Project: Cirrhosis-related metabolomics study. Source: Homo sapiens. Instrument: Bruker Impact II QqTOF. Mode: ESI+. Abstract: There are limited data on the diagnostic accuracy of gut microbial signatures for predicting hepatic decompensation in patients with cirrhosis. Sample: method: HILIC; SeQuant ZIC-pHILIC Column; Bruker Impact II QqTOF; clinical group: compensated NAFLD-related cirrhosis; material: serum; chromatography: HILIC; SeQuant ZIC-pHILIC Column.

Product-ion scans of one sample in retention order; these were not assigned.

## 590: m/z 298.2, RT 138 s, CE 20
67.1|97
69.1|82
85.1|66
87.0|79
89.1|999
93.1|67
95.1|85
101.1|135
103.1|890
117.1|93
147.1|586
161.1|134
205.1|105
281.2|611

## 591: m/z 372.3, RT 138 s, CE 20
67.1|80
87.0|98
89.1|999
93.1|78
95.1|82
101.1|97
103.1|294
133.1|568
147.1|152
177.1|119
353.3|158
355.2|641
356.2|116
372.3|88

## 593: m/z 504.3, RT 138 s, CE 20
87.0|76
89.1|999
101.1|124
103.0|102
103.1|451
117.1|78
133.1|578
147.1|291
177.1|169
191.1|87
485.3|270
487.3|217
502.4|541
504.3|485

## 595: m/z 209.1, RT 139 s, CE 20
91.1|868
117.1|999

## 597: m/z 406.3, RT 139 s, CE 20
69.1|70
115.0|111
125.1|72
171.1|117
189.1|76
201.1|255
229.1|279
243.2|103
257.2|999
258.2|152
275.2|77
371.2|234
372.2|44
389.2|113

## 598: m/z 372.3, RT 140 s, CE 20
87.0|75
89.1|999
95.1|59
101.1|70
103.1|240
117.1|56
133.1|634
147.1|123
177.1|99
191.1|76
353.3|74
355.2|716
356.2|131
372.3|133

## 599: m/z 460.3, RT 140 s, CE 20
89.1|311
103.1|109
125.1|90
133.1|178
147.1|80
171.1|206
189.1|115
257.2|654
258.2|87
427.3|999
428.3|223
443.3|121
445.3|273
460.3|161

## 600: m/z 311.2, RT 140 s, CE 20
89.1|685
91.1|223
101.1|797
101.1|334
103.1|999
115.1|290
117.1|270
133.1|324
159.1|237
161.1|408
295.2|695

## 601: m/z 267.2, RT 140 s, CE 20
89.1|785
99.0|627
101.1|678
117.1|999
133.1|504
251.2|397

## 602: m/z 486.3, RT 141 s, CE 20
87.0|89
89.1|999
101.1|106
103.0|294
103.1|454
117.1|308
133.1|531
147.1|330
177.1|88
191.1|101
469.3|132
471.3|433
472.3|109
486.3|420

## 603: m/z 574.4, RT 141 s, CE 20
87.0|156
89.1|999
101.1|185
101.1|171
103.0|423
103.1|493
117.1|494
131.1|121
133.1|724
147.1|346
177.1|260
191.1|128
559.4|154
574.4|972

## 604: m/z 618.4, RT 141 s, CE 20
87.0|141
89.1|954
101.1|158
101.1|141
103.0|426
103.1|511
117.1|408
133.1|656
147.1|466
161.1|168
177.1|218
191.1|215
616.4|157
618.4|999

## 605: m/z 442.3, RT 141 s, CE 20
89.1|999
101.1|146
103.0|154
103.1|516
117.1|169
133.1|399
145.1|138
147.1|343
257.2|178
321.1|179
425.3|185
427.3|705
428.3|153
442.3|314

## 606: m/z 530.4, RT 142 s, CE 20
89.1|999
101.1|145
103.0|376
103.1|412
117.1|626
131.1|134
133.1|615
145.1|111
147.1|338
177.1|201
191.1|158
513.3|164
515.4|240
530.4|815

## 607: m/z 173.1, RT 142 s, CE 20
67.1|341
109.1|999

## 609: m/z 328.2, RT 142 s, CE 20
87.0|41
89.1|999
101.1|40
103.1|167
133.1|491
147.1|231
177.1|168
191.1|83
311.2|463
312.2|67

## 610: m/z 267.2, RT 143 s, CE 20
89.1|999
99.0|390
101.1|439
103.1|315
117.1|410
133.1|559
248.2|249

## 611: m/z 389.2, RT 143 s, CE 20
69.1|112
89.1|340
125.1|112
133.1|135
171.1|174
187.1|337
201.1|129
215.1|109
229.1|999
243.2|166
257.2|776
357.2|222
370.3|258
376.3|446

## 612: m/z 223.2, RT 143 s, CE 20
89.1|999
91.1|207
93.1|273
101.1|404
103.1|314

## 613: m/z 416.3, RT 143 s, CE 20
87.0|94
89.1|999
103.1|171
133.1|532
147.1|136
177.1|186
215.1|126
229.2|96
257.2|577
385.2|194
397.3|86
399.3|814
400.3|129
416.3|454

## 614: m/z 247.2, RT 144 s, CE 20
69.1|999
97.1|319
125.1|388
143.1|708
229.2|470

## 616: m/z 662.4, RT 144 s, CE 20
89.1|970
101.1|184
101.1|128
103.0|475
103.1|535
117.1|362
133.1|712
147.1|460
161.1|150
177.1|223
191.1|235
205.1|135
660.5|200
662.4|999

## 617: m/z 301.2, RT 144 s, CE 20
67.1|470
79.1|445
81.1|463
89.1|388
91.1|999
93.1|630
95.1|505
105.1|393
113.1|469
117.1|544
131.1|427
143.1|563
282.2|389
301.2|735

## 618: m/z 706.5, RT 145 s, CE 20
89.1|997
101.1|166
101.1|147
103.0|307
103.1|487
117.1|317
133.1|776
145.1|160
147.1|507
177.1|309
191.1|255
205.1|183
704.5|350
706.5|999

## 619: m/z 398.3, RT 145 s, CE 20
89.1|999
101.1|177
101.1|254
103.0|225
103.1|577
115.1|178
131.1|196
133.1|392
147.1|398
159.1|182
381.3|383
383.3|851
384.3|132
398.3|220

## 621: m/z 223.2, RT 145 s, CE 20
73.1|130
81.1|105
89.1|999
101.1|173
103.1|376

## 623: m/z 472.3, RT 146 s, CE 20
87.0|112
89.1|999
101.1|113
103.0|583
103.1|384
117.1|713
131.1|122
133.1|554
147.1|273
177.1|122
455.3|476
456.3|119
457.3|418
472.3|598

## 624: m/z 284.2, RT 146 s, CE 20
87.0|59
89.1|999
90.1|51
103.1|309
133.1|497
147.1|255
191.1|94
209.1|43
267.2|327
268.2|42

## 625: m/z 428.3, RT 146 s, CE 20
87.0|101
89.1|999
101.1|105
103.0|352
103.1|361
117.1|576
131.1|83
133.1|526
147.1|193
177.1|85
411.3|443
413.3|685
414.3|116
428.3|240

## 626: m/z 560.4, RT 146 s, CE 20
87.0|93
89.1|567
101.1|90
103.0|677
103.1|260
117.1|506
133.1|427
147.1|235
161.1|121
177.1|146
191.1|102
543.3|182
558.4|72
560.4|999

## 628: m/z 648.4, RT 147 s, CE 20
87.0|114
89.1|758
101.1|156
103.0|499
103.1|464
117.1|292
133.1|557
145.1|108
147.1|299
161.1|112
177.1|190
191.1|170
646.5|234
648.4|999

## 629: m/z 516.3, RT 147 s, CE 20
89.1|658
101.1|99
103.0|685
103.1|391
117.1|819
131.1|106
133.1|432
147.1|217
161.1|103
177.1|117
499.3|417
500.3|100
501.3|109
516.3|999

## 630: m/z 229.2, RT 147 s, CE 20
67.1|381
69.1|519
81.1|523
83.1|411
93.1|152
95.1|999
97.1|325
107.1|159
109.1|539
111.1|120
121.1|185
125.1|161
229.2|144

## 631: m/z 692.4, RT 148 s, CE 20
89.1|999
101.1|165
101.1|169
103.0|324
103.1|417
117.1|308
117.1|143
129.1|130
133.1|841
147.1|394
177.1|243
191.1|250
690.5|277
692.5|839

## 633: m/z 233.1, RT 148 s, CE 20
69.1|325
101.1|999
106.1|254
111.0|319
129.1|877
133.1|255

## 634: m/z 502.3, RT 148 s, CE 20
89.1|967
101.1|139
103.0|999
103.1|450
117.1|546
133.1|692
147.1|118
147.1|285
177.1|183
191.1|141
485.3|375
485.3|146
487.3|185
502.3|865

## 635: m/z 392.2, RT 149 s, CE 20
69.1|136
125.1|134
171.1|113
187.1|228
215.1|146
229.1|932
230.2|97
243.2|317
257.2|767
258.2|115
357.2|256
375.2|90
376.3|999
377.3|208

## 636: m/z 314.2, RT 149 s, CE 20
87.0|65
89.1|999
91.1|82
101.1|63
103.1|129
133.1|629
147.1|93
177.1|120
195.1|93
239.2|73
269.1|70
297.2|604

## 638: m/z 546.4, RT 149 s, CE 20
87.0|103
89.1|675
103.0|999
103.1|320
117.1|494
133.1|543
147.1|101
147.1|320
161.1|105
177.1|141
529.3|182
530.2|143
544.4|167
546.4|896

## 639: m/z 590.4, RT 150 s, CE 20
87.0|116
89.1|745
103.0|774
103.1|307
117.1|402
133.1|514
147.1|121
147.1|312
177.1|176
191.1|106
573.4|118
575.5|112
588.4|298
590.4|999

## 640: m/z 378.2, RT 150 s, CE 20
69.1|59
115.0|95
125.1|82
129.1|72
143.1|71
173.1|225
201.1|133
215.1|242
229.1|999
230.2|146
243.2|64
247.2|62
343.2|101
361.2|57

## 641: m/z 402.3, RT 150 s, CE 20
87.0|123
89.1|999
103.1|174
133.1|594
147.1|126
171.1|134
177.1|147
229.1|156
257.2|759
371.2|174
383.3|159
385.2|618
386.3|106
402.3|287

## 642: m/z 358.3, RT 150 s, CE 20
87.0|80
89.1|999
103.1|131
131.1|65
133.1|587
147.1|156
177.1|123
229.1|64
283.2|68
339.2|55
341.2|780
342.2|126
343.2|69
358.2|88

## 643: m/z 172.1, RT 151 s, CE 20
67.1|952
95.1|305
109.1|999

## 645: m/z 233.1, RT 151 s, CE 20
69.1|354
83.1|329
93.1|149
95.1|103
101.1|999
106.1|197
109.1|143
111.0|846
129.1|999
147.1|133
155.1|106
197.1|133
215.1|170

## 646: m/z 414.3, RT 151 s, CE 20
89.1|731
101.1|92
103.0|921
103.1|358
117.1|999
117.1|87
133.1|382
147.1|206
161.1|125
177.1|88
397.3|813
398.3|175
399.3|407
414.3|205

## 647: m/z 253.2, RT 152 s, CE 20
69.1|375
89.1|999
95.1|461
101.1|791
102.1|487
103.1|835
130.1|456
216.1|406

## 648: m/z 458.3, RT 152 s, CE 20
89.1|626
103.0|999
103.1|307
117.1|907
133.1|356
147.1|207
171.1|146
257.2|696
425.3|184
427.3|558
441.3|704
442.3|200
443.3|201
458.3|600

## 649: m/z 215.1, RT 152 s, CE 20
67.1|428
69.1|672
72.0|999
81.1|336
83.1|572
93.1|357
95.1|719
101.1|710
111.0|351
119.1|374
129.1|395
137.1|328
198.2|804

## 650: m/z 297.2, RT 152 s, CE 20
87.0|267
89.1|999
101.1|375
103.0|433
103.1|462
133.1|300
147.1|280
281.2|360

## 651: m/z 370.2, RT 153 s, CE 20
89.1|728
101.1|77
103.0|584
103.1|266
117.1|999
131.1|110
133.1|372
147.1|162
161.1|112
191.1|67
219.1|84
353.2|404
355.2|432
356.2|92

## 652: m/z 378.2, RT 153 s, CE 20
69.1|111
115.0|81
125.1|74
125.1|78
129.1|71
143.1|96
173.1|184
201.1|105
215.1|256
229.1|999
230.2|109
247.2|62
343.2|81
361.2|60

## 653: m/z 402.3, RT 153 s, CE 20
87.0|75
89.1|999
103.0|417
103.1|151
117.1|229
133.1|355
147.1|156
171.1|71
177.1|88
257.2|550
383.2|228
385.3|486
386.3|86
402.3|140

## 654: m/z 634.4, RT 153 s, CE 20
87.0|168
89.1|883
101.1|118
103.0|562
103.1|499
117.1|369
133.1|572
147.1|128
147.1|321
177.1|203
191.1|160
205.2|125
632.4|293
634.4|999

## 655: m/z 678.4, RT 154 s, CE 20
87.0|189
89.1|999
103.0|393
103.1|481
117.1|241
133.1|621
145.1|171
147.1|517
177.1|298
191.1|259
663.5|318
664.5|153
676.5|367
678.4|886

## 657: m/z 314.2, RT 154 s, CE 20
87.0|41
89.1|999
90.1|55
103.1|125
117.1|98
131.1|47
133.1|673
147.1|109
177.1|115
191.1|42
195.1|47
239.2|48
297.2|413
298.2|44

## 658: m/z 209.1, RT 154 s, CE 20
89.1|999
117.1|417

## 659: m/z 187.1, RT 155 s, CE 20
95.1|810
109.1|999

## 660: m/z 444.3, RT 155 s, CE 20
89.1|828
100.1|149
103.0|999
103.1|210
117.1|523
133.1|465
147.1|175
257.2|226
321.1|390
347.1|134
427.3|705
428.3|232
429.3|163
444.3|440

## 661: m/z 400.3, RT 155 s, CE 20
89.1|846
103.0|999
103.1|237
104.0|97
117.1|550
133.1|510
147.1|197
161.1|94
177.1|100
205.1|91
383.2|656
384.2|137
385.3|311
400.3|187

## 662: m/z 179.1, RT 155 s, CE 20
177.1|999

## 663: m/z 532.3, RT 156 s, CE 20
87.0|117
89.1|662
103.0|868
103.1|175
117.1|463
133.1|498
147.1|117
147.1|123
177.1|142
191.1|105
515.3|221
516.3|98
530.4|236
532.3|999

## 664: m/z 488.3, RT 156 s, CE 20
89.1|800
101.1|104
103.0|999
103.1|213
117.1|437
133.1|499
147.1|154
147.1|194
161.1|91
177.1|105
471.3|463
472.3|109
488.3|791
488.3|145

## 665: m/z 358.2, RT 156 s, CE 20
87.0|86
89.1|999
90.1|60
103.0|721
103.1|231
117.1|588
133.1|455
147.1|141
161.1|76
177.1|126
339.2|304
340.2|85
341.2|600
342.2|65

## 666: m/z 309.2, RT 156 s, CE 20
89.1|154
103.0|602
103.1|180
117.1|999
133.1|187
292.2|213
295.2|225

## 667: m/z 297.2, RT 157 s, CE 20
89.1|999
101.1|281
103.0|347
103.1|470
133.1|538
283.2|401

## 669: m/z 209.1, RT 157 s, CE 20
89.1|999
103.1|92
117.1|105
133.1|192

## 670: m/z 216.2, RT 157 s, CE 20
67.1|136
69.1|298
72.0|999
83.1|134
95.1|204
97.1|123
97.1|137
101.1|167
107.1|151
137.1|120
153.1|149
170.2|209
198.2|688
199.2|117

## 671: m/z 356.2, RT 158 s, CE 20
87.0|79
89.1|653
103.0|999
103.1|212
117.1|809
133.1|419
147.1|87
147.1|143
161.1|163
177.1|86
205.1|92
339.2|507
340.2|95
341.2|440

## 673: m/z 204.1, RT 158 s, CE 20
79.1|196
81.1|223
95.1|546
105.1|193
123.1|999
141.1|197
151.1|198
169.1|288
187.1|191

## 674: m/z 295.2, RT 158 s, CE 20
89.1|477
101.1|623
103.0|999
117.1|430
133.1|466

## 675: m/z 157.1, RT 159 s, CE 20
67.1|660
95.1|999
97.1|540

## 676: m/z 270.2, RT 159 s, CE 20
87.0|62
89.1|999
90.1|47
103.1|135
117.1|173
133.1|434
147.1|89
151.1|78
177.1|100
195.1|92
209.1|54
235.1|58
253.2|274

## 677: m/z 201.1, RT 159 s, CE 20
67.1|148
69.1|390
79.1|204
81.1|390
95.1|739
123.1|999
141.1|305
151.1|170
169.1|329
187.1|194

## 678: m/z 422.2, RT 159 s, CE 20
69.1|154
125.1|198
153.1|161
171.1|224
189.1|135
199.1|133
215.1|147
257.2|999
258.2|219
369.2|512
370.2|90
385.2|275
387.2|995
388.2|164

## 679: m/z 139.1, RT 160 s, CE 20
67.1|555
79.1|528
97.1|999

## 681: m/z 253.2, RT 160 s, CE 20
81.1|98
87.0|124
89.1|999
101.1|224
103.1|172
117.1|252
129.1|100
133.1|329
251.1|131

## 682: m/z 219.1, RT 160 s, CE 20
69.1|999
95.1|462
125.1|752
143.1|544

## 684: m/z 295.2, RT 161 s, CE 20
89.1|719
103.0|999
103.1|519

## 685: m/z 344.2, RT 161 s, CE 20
87.0|53
89.1|999
90.1|78
95.1|84
103.0|297
103.1|86
117.1|133
133.1|517
134.1|66
177.1|130
325.2|95
327.2|838
328.2|140
344.2|92

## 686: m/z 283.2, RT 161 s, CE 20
89.1|999
103.1|244
133.1|275
267.2|275

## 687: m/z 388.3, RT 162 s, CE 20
89.1|999
103.0|730
117.1|193
133.1|542
155.1|121
177.1|118
229.1|130
257.2|236
317.2|99
369.2|351
370.2|91
371.2|760
372.2|123
388.3|193

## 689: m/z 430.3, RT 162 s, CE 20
87.0|141
89.1|823
103.0|999
117.1|323
119.1|275
133.1|648
135.1|136
229.1|464
257.2|139
313.3|152
399.2|270
413.2|522
415.3|455
430.3|412

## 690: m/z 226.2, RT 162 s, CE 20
67.1|140
81.1|89
83.1|124
89.1|999
95.1|233
97.1|82
103.1|195
107.1|96
109.1|104
133.1|599
147.1|70
151.1|139
209.1|288

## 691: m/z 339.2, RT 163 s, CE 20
67.1|155
81.1|175
89.1|472
93.1|232
103.0|999
103.1|186
117.1|381
129.1|196
133.1|264
325.2|598

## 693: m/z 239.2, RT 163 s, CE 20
72.1|631
89.1|999
98.1|606
103.1|221
181.1|444
224.2|996

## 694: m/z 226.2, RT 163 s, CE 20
67.1|107
81.1|153
83.1|135
89.1|999
95.1|223
97.1|80
103.1|194
109.1|122
133.1|572
147.1|80
151.1|73
209.1|187

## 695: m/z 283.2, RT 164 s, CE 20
89.1|999
103.1|199
133.1|447
147.1|233
239.1|244

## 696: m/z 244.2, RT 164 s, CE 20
69.1|354
72.1|356
81.1|269
83.1|397
95.1|270
97.1|249
97.1|281
125.1|313
143.1|271
163.2|203
180.2|211
208.2|277
224.2|335
226.2|999

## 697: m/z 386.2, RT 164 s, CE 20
89.1|999
103.0|903
103.1|205
117.1|333
133.1|623
137.1|190
155.1|204
177.1|146
317.2|157
335.2|180
369.2|602
370.2|140
371.2|511
386.2|172

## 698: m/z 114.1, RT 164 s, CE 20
70.1|365
114.1|999
